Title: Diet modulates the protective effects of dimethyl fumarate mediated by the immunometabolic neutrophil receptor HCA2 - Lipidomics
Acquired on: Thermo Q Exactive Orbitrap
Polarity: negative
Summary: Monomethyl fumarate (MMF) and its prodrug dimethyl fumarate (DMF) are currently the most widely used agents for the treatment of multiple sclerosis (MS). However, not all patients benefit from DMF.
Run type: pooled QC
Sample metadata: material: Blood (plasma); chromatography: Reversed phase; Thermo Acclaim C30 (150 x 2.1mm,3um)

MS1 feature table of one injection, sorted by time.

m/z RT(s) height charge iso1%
852.8159 1254 3.9e4 - -
809.8512 1254 3.8e4 - -
772.8046 1254 3.8e4 - -
306.9190 1254 3.7e4 - -
905.0650 1254 3.6e4 - -
398.9510 1254 3.5e4 - -
662.8700 1254 3.5e4 - -
469.9130 1254 3.4e4 - -
502.8485 1254 3.4e4 - -
956.8666 1257 2.6e5 1 62
850.8202 1257 1.2e5 - -
796.8483 1257 9.3e4 - -
741.8645 1257 6.9e4 - -
932.8219 1257 6.2e4 - -
1109.9223 1257 6.2e4 1 69
784.8302 1257 6.1e4 - -
946.8375 1257 5.7e4 1 62
704.8181 1257 5.6e4 - -
888.8805 1257 5.2e4 - -
527.8723 1257 4.5e4 - -
973.8564 1257 4.0e4 - -
712.8896 1257 3.6e4 - -
1146.8153 1257 3.6e4 - -
730.8588 1257 3.6e4 - -
1006.8775 1257 3.6e4 1 88
950.8793 1257 3.4e4 - -
918.8505 1260 7.9e4 - -
944.8659 1260 5.8e4 1 68
903.7670 1263 8.9e4 - -
759.7241 1263 5.1e4 1 41
929.7827 1263 4.1e4 1 64
589.5935 1263 3.8e4 1 43
1191.9235 1266 5.6e4 1 70
1123.9368 1271 2.7e5 1 72
932.8660 1271 2.0e5 1 63
958.8815 1271 1.7e5 1 73
1097.9206 1271 7.8e4 1 66
1418.1010 1271 5.9e4 1 97
527.4470 1271 5.0e4 - -
635.6355 1271 3.7e4 1 39
